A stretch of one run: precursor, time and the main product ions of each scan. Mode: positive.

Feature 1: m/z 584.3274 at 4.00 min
183.148   261, 211.143   450, 229.154   315, 231.125   899, 242.147   315, 259.119   621,
326.179   261, 326.210   999, 344.186   298, 470.269   267

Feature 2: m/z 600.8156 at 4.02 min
212.147   219, 229.153   999, 230.160   196, 302.154   228, 369.218   226, 383.245   260,
387.214   144, 399.209   162, 426.296   187, 584.213   153

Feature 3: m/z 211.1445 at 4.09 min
98.061   124, 106.017   98, 153.960   37, 167.149   90, 183.151   112, 193.128   76,
211.147   999

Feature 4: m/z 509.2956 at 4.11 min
116.071   240, 229.143   134, 230.164   189, 245.109   153, 281.149   999, 326.205   196,
394.235   478, 395.242   209, 490.258   238, 509.291   272

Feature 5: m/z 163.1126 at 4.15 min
105.033   124, 107.050   324, 135.081   256, 136.075   37, 163.114   999

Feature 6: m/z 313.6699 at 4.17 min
116.071   476, 160.052   72, 178.064   113, 206.060   215, 231.084   82, 273.135   999,
274.136   200, 295.230   75, 301.131   527, 302.130   140

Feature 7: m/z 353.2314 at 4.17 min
84.042   161, 183.105   176, 213.147   144, 237.209   139, 256.168   150, 264.140   144,
294.168   193, 304.170   120, 351.219   279, 353.236   999

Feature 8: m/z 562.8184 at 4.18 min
133.061   400, 171.150   493, 199.141   999, 229.152   748, 230.161   554, 263.141   477,
326.167   425, 344.172   699, 344.194   813, 345.180   562

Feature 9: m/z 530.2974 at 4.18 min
178.105   147, 199.110   151, 229.124   179, 229.157   999, 272.139   170, 360.203   159,
424.222   140, 457.208   166, 528.208   196, 530.301   523

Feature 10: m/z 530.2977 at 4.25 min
116.071   392, 120.081   309, 155.043   325, 179.082   337, 188.071   456, 229.118   278,
229.156   999, 279.126   297, 284.163   270, 530.295   293

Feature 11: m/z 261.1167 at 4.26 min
91.030   266, 136.073   187, 181.097   237, 186.118   172, 202.058   72, 227.082   183,
233.133   165, 233.168   219, 261.120   999

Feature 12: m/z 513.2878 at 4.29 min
171.155   287, 199.147   249, 213.131   372, 215.138   241, 229.140   321, 244.121   209,
245.118   999, 246.120   254, 255.111   214, 273.194   503

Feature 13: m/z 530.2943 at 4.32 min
136.087   179, 184.126   177, 229.155   999, 230.157   219, 258.057   184, 302.142   238,
338.212   184, 344.136   177, 527.279   174, 530.293   990

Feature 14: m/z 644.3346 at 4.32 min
227.119   63, 229.156   999, 230.160   163, 255.117   72, 257.151   80, 283.104   114,
340.185   178, 388.184   76, 416.191   137, 644.327   363

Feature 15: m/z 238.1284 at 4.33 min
93.072   921, 109.101   648, 113.132   298, 163.075   999, 177.070   337, 181.038   661,
209.070   791

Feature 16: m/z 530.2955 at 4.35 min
200.074   543, 222.134   197, 229.152   999, 230.164   195, 272.129   223, 272.154   181,
299.142   816, 300.142   390, 414.203   282, 530.298   717

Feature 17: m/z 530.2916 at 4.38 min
154.082   205, 201.079   315, 207.052   229, 229.151   999, 230.158   409, 268.057   229,
301.134   217, 330.174   208, 399.159   208, 430.199   244

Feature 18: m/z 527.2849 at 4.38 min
116.073   207, 120.083   221, 175.092   207, 229.129   296, 229.156   999, 235.140   272,
255.107   217, 273.130   466, 312.187   282, 342.229   228

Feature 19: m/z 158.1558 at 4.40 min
116.099   144, 158.156   999

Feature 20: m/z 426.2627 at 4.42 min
184.131   254, 196.118   158, 215.103   213, 215.140   999, 229.205   160, 298.132   140,
309.189   244, 325.158   140, 408.245   115, 426.267   215

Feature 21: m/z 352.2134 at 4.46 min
93.035   107, 163.148   49, 193.102   132, 198.076   128, 223.171   44, 232.125   51,
306.212   209, 307.211   56, 321.100   62, 352.211   999

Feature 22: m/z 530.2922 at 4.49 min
128.080   309, 149.100   277, 215.129   407, 219.124   217, 229.158   999, 240.202   207,
256.133   312, 274.076   231, 302.155   214, 530.296   670

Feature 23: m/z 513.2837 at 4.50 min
132.108   176, 171.149   343, 199.141   420, 213.092   154, 213.132   166, 229.155   311,
245.113   999, 247.123   162, 284.129   169, 342.179   234

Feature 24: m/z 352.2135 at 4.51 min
114.062   32, 153.081   31, 197.154   40, 198.078   43, 263.169   46, 288.208   48,
289.185   31, 291.202   32, 306.209   216, 352.211   999

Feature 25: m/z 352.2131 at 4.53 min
93.034   93, 111.062   78, 173.099   112, 197.160   85, 208.116   129, 244.209   97,
266.179   102, 306.210   112, 322.133   78, 352.210   999

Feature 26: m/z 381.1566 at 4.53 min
87.041   103, 105.035   430, 116.075   132, 231.124   246, 232.135   121, 273.105   108,
273.136   202, 337.177   137, 371.142   121, 381.153   999

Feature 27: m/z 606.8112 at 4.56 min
116.072   139, 136.073   118, 230.113   999, 245.131   145, 337.216   163, 338.241   108,
344.188   120, 365.215   332, 375.193   136, 472.235   186

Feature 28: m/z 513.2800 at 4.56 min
116.065   145, 151.131   149, 153.091   163, 199.115   269, 199.147   380, 245.114   999,
301.186   147, 368.239   152, 396.252   166, 456.272   147

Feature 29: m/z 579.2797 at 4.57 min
160.018   645, 230.115   580, 230.156   537, 231.167   580, 263.130   645, 277.209   720,
344.175   720, 369.092   526, 478.268   634, 576.371   999

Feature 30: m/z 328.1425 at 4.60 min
116.075   567, 183.151   673, 213.162   659, 238.106   623, 239.121   531, 244.122   843,
246.119   524, 266.250   489, 285.276   822, 298.140   999

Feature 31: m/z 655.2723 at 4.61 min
120.080   187, 197.128   252, 229.159   311, 230.164   214, 244.130   270, 245.116   228,
532.252   220, 652.402   332, 653.409   185, 655.268   999

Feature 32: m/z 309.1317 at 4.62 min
179.102   143, 201.060   183, 230.986   143, 246.074   146, 265.099   259, 271.171   222,
291.192   146, 293.179   149, 305.102   166, 309.134   999

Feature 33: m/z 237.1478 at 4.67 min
163.081   324, 166.091   274, 172.904   131, 237.147   999

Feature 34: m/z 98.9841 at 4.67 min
80.974   221, 98.982   999

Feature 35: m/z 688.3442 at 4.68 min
211.146   436, 229.159   262, 238.109   243, 240.065   342, 326.206   994, 327.204   207,
335.151   999, 363.154   428, 440.249   270, 573.281   312

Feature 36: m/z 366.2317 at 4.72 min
184.136   140, 244.168   140, 268.135   231, 269.949   134, 287.110   142, 293.205   165,
303.127   124, 305.211   134, 320.222   474, 366.227   999

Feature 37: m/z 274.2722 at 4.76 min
107.070   999, 126.084   580, 183.072   259, 201.125   321, 233.100   506, 245.182   543,
250.021   481

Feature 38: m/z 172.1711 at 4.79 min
132.097   179, 172.170   999

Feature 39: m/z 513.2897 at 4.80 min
86.093   216, 171.151   449, 229.156   404, 245.114   999, 273.967   194, 300.231   188,
308.148   210, 328.174   197, 381.181   204, 427.274   191

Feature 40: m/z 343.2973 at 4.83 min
147.112   235, 185.073   235, 188.066   235, 213.057   284, 213.099   271, 229.131   204,
231.114   195, 251.112   178, 251.165   169, 343.296   999

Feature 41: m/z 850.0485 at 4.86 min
229.155   135, 230.122   91, 350.980   128, 359.947   102, 360.034   129, 535.252   116,
655.972   145, 675.982   102, 808.004   999, 850.041   306

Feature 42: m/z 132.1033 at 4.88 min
86.080   316, 86.100   172, 132.102   999

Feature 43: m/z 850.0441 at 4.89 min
155.980   89, 161.032   101, 244.129   98, 245.929   114, 338.946   103, 494.234   139,
497.305   101, 583.966   111, 808.000   999, 808.995   372

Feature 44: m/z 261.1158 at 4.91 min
120.081   950, 156.104   999, 169.129   451, 242.180   741, 259.199   773

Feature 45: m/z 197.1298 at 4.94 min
95.080   20, 98.061   20, 106.070   18, 109.066   22, 137.136   21, 149.980   25,
169.139   83, 169.161   252, 179.148   20, 197.131   999

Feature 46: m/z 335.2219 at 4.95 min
167.999   235, 201.127   431, 220.134   392, 234.066   656, 264.130   548, 266.119   500,
313.128   402, 317.661   999, 333.190   382

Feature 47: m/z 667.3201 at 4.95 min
167.057   42, 185.068   46, 264.113   565, 265.120   146, 292.109   999, 293.115   139

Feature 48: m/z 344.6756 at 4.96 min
116.071   782, 211.142   265, 223.160   162, 229.157   120, 250.062   166, 267.083   122,
268.073   232, 279.064   131, 335.153   999, 336.158   205

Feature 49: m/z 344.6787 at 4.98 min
116.071   999, 195.113   130, 199.186   125, 268.069   416, 301.085   136, 301.111   210,
302.028   157, 307.082   153, 335.146   624, 336.157   308

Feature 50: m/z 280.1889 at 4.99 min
149.015   311, 199.105   59, 217.040   169, 217.151   153, 223.224   130, 233.001   150,
233.087   181, 271.099   256, 280.192   999

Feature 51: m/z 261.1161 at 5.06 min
98.063   999, 216.102   749, 239.043   729

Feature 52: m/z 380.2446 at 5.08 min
111.078   221, 187.149   251, 213.125   184, 226.203   271, 250.054   208, 256.123   201,
317.206   261, 334.248   248, 335.238   188, 380.240   999

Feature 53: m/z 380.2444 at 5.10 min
118.091   874, 131.089   724, 142.950   999, 152.069   774, 235.140   837, 267.193   999,
289.211   750, 334.231   762, 335.245   862, 363.215   862

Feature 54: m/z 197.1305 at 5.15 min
98.059   36, 100.072   32, 124.118   42, 136.933   44, 153.065   31, 169.134   152,
171.964   17, 173.997   36, 179.185   23, 197.129   999

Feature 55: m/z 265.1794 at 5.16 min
149.061   999, 173.073   712, 173.088   500, 176.115   468, 205.137   584, 210.194   521,
233.118   542, 243.068   276

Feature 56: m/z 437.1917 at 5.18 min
164.926   682, 213.158   541, 226.014   788, 243.064   611, 254.121   635, 275.158   999,
279.196   588, 387.286   623, 399.304   588, 421.265   658

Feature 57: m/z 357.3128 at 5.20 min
147.117   100, 182.048   71, 197.125   99, 217.203   92, 248.984   95, 294.281   128,
310.099   256, 313.093   88, 339.206   64, 357.314   999

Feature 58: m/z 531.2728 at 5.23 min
118.088   206, 119.086   999, 135.079   91, 171.122   81, 229.158   91, 262.117   87,
263.131   154, 295.191   78, 411.169   84, 415.213   159

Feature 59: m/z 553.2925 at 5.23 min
89.061   282, 119.086   488, 137.060   390, 139.087   999, 155.066   340, 229.154   336,
230.108   766, 415.215   399, 416.212   421, 437.205   448

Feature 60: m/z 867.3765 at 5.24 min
199.099   116, 211.144   115, 437.186   245, 453.171   999, 454.127   192, 454.173   322,
455.173   199, 456.194   116, 582.223   105, 594.308   100

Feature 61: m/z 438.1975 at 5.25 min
199.109   304, 211.146   308, 288.183   201, 311.037   185, 321.131   214, 332.258   197,
359.268   148, 382.215   316, 436.333   160, 438.192   999

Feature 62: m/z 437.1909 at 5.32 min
137.131   86, 196.058   88, 207.080   100, 223.132   93, 249.194   111, 324.222   98,
333.235   127, 351.215   91, 379.131   111, 437.193   999

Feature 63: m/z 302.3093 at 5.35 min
104.054   599, 150.060   891, 189.132   784, 215.028   784, 243.111   999, 243.197   507,
256.168   691, 256.192   999, 263.043   369, 300.173   753

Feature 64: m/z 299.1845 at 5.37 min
95.086   161, 155.080   222, 192.898   222, 243.216   125, 252.067   226, 254.174   158,
257.250   172, 283.045   222, 297.244   229, 299.181   999

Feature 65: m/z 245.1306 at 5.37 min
181.080   263, 204.020   183, 243.161   152, 245.134   999

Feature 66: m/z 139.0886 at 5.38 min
109.076   999, 111.087   367

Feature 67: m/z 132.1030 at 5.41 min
86.101   65, 87.100   33, 109.944   153, 132.105   999

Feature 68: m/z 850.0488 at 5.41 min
317.175   104, 405.830   107, 452.949   100, 471.955   104, 543.969   133, 675.979   211,
677.005   116, 808.015   999, 809.008   322, 850.042   571

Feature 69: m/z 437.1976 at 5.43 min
211.136   527, 235.109   637, 243.003   999, 257.995   395, 283.245   461, 303.124   472,
305.080   472, 311.179   824, 323.150   450, 382.162   494

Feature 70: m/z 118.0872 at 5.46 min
118.070   295, 118.088   999, 118.264   27

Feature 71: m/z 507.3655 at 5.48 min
127.091   138, 140.062   115, 188.021   119, 226.099   136, 263.171   110, 265.133   169,
265.180   999, 268.017   125, 312.957   129, 364.041   131

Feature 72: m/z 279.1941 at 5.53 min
107.086   123, 192.089   105, 199.890   79, 218.901   92, 233.151   99, 255.027   65,
259.033   67, 262.102   74, 277.227   99, 279.198   999

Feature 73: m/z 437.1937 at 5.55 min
116.071   132, 203.118   116, 227.105   102, 229.197   112, 281.173   87, 324.238   89,
369.075   91, 396.261   97, 435.266   85, 437.198   999

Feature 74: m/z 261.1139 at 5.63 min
111.111   403, 164.933   999, 184.065   245, 187.138   263, 201.216   570

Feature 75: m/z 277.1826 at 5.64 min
115.097   225, 129.099   245, 165.057   345, 209.164   193, 212.892   144, 221.117   999,
235.146   213, 237.118   253, 270.918   297, 275.277   185

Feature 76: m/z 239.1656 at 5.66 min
112.039   106, 123.102   139, 127.045   136, 163.074   127, 197.094   123, 197.933   111,
214.943   136, 221.200   95, 239.163   999

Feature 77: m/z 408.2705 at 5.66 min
91.052   406, 152.076   401, 280.152   265, 321.096   288, 347.185   271, 348.115   310,
362.279   999, 363.268   254, 377.877   271, 393.319   260

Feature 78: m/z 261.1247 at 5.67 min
86.097   129, 161.136   171, 224.157   150, 261.121   999

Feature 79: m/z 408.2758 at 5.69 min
154.090   720, 198.075   999, 251.142   759, 252.171   432, 289.068   432, 307.112   442,
311.206   432, 344.259   528, 362.266   941, 367.202   586

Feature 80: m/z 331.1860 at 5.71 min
136.058   248, 263.089   121, 275.128   141, 289.066   154, 307.077   158, 313.160   127,
315.238   265, 317.261   67, 319.103   50, 331.185   999

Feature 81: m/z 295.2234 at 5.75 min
127.109   84, 163.115   173, 165.062   120, 193.128   177, 221.118   999, 222.122   89,
249.218   88, 259.219   100, 277.182   459, 278.177   204

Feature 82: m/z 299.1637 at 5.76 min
163.144   675, 231.068   801, 239.227   468, 241.077   540, 242.071   675, 245.123   333,
257.258   315, 276.020   495, 282.206   315, 282.274   999

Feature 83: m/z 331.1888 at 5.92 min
158.910   120, 171.144   85, 185.080   114, 273.157   93, 302.914   68, 312.147   97,
327.051   93, 329.089   66, 331.192   999

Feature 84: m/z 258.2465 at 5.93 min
141.139   515, 181.156   182, 229.041   484, 230.247   999, 231.256   757, 239.241   383,
240.229   565, 240.276   999, 241.210   444

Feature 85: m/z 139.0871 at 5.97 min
109.076   164, 121.055   94, 121.075   74, 139.090   999

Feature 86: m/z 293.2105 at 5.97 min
171.177   802, 175.080   863, 233.129   515, 249.094   606, 250.185   666, 265.183   999,
270.149   848, 270.921   575, 291.131   484, 291.266   409

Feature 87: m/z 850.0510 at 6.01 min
319.951   158, 370.971   158, 440.265   207, 452.934   243, 456.407   151, 675.974   312,
808.000   999, 809.015   250, 809.996   158, 850.055   621

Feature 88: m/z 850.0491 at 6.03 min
236.970   205, 245.935   523, 299.934   207, 324.927   216, 385.153   210, 583.966   199,
644.036   213, 807.988   961, 808.012   999, 808.977   251

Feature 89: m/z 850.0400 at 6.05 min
246.922   86, 328.967   104, 379.019   92, 484.228   86, 543.962   90, 584.975   120,
655.334   90, 807.941   240, 808.003   999, 809.000   235

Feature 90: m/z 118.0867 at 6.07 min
102.060   153, 118.086   999

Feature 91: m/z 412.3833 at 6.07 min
119.089   132, 213.136   240, 255.225   398, 256.230   213, 267.097   139, 312.294   374,
313.274   117, 323.081   141, 351.157   120, 412.380   999

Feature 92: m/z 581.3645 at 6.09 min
142.948   110, 191.072   110, 201.133   114, 261.104   101, 354.840   153, 386.948   138,
539.007   140, 561.393   101, 565.036   105, 581.367   999

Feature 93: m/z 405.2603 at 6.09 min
211.146   97, 223.275   38, 304.834   54, 325.223   87, 343.122   42, 359.260   75,
372.385   56, 378.904   64, 403.356   23, 405.260   999

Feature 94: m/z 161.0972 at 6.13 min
133.016   200, 144.023   110, 161.099   999

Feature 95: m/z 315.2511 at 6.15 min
111.115   212, 163.856   74, 179.144   161, 197.191   200, 226.977   133, 270.110   133,
279.234   278, 296.249   243, 297.261   219, 315.253   999

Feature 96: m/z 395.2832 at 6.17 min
102.056   140, 119.089   205, 129.061   87, 295.947   135, 337.201   84, 337.234   89,
358.088   111, 379.311   106, 393.272   82, 395.283   999

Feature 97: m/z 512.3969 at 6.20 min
123.119   66, 176.062   50, 255.232   232, 312.289   427, 313.243   86, 313.287   135,
314.280   58, 320.163   52, 371.194   50, 512.390   999

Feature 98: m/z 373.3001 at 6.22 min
95.074   275, 119.090   153, 139.150   197, 147.070   230, 157.128   266, 179.110   186,
299.236   169, 299.267   314, 355.289   999, 356.299   258

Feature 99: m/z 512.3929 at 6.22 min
164.933   416, 194.135   382, 203.109   355, 255.229   677, 312.264   590, 312.294   999,
313.284   409, 338.301   650, 353.092   382, 403.214   402

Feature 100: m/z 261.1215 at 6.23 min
109.103   168, 169.056   184, 183.081   246, 214.225   162, 219.109   149, 224.865   265,
237.064   191, 241.053   200, 245.187   178, 261.121   999

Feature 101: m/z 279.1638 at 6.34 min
149.024   999, 150.020   127, 205.083   206, 206.090   65

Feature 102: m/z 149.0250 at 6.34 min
120.044   44, 121.000   299, 142.082   100, 149.023   999

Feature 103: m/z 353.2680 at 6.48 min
142.949   503, 220.168   175, 222.062   126, 241.050   172, 293.211   126, 330.292   133,
331.101   103, 331.303   339, 351.200   118, 353.266   999

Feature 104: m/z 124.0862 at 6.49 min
123.095   178, 124.063   139, 124.089   999

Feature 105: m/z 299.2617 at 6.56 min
109.105   110, 151.099   139, 154.171   107, 176.094   118, 245.220   129, 253.209   137,
257.157   148, 263.244   198, 281.253   137, 299.259   999

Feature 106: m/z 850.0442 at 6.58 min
123.040   92, 175.993   81, 219.112   90, 243.932   90, 328.972   96, 675.976   114,
807.924   248, 808.007   999, 809.019   172, 812.216   113

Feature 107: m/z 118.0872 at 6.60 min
118.089   999

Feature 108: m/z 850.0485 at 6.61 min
215.017   104, 223.932   136, 228.911   152, 242.995   121, 359.949   199, 635.948   137,
675.934   111, 808.002   999, 809.003   139, 850.036   340

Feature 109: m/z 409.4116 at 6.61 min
141.149   999, 167.054   660, 169.067   881, 211.031   626, 239.153   779, 263.242   660,
345.319   644, 349.289   626, 366.044   576, 374.921   931

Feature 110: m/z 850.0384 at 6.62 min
175.990   105, 300.930   101, 358.919   99, 653.212   97, 653.315   123, 747.931   135,
807.943   400, 807.995   999, 809.007   357, 850.042   323

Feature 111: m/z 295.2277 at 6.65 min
97.082   264, 187.151   114, 207.178   418, 243.206   229, 249.041   167, 251.175   207,
271.134   321, 277.212   154, 293.209   422, 295.225   999

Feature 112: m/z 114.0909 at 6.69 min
113.968   175, 114.092   999

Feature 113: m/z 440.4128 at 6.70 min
84.050   139, 142.950   157, 214.973   118, 283.261   269, 340.272   165, 340.324   306,
342.333   149, 364.081   123, 403.202   120, 440.411   999

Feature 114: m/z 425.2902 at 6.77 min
164.928   63, 186.833   122, 260.030   63, 327.211   72, 347.272   94, 409.304   72,
423.233   42, 423.298   72, 423.321   83, 425.293   999

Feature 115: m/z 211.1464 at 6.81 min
86.094   101, 154.058   58, 192.109   57, 211.144   999

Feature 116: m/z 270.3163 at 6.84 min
123.036   59, 211.150   131, 217.203   47, 220.974   44, 247.063   50, 251.086   51,
251.197   41, 253.212   41, 266.096   57, 270.319   999

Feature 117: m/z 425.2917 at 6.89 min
296.115   252, 385.657   109, 388.309   235, 409.313   428, 420.790   168, 423.306   999

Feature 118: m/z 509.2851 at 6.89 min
243.156   18, 279.136   46, 453.183   34, 453.232   92, 472.160   55, 506.978   39,
507.374   39, 509.282   999

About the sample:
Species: Staphylococcus haemolyticus
Mass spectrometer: maXis
Sample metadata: material: bacterial culture supernatant extract; setting: healthy human skin isolate; extract: methanol; medium: Tryptic Soy Broth
Project: Staphylococcus healthy skin isolates
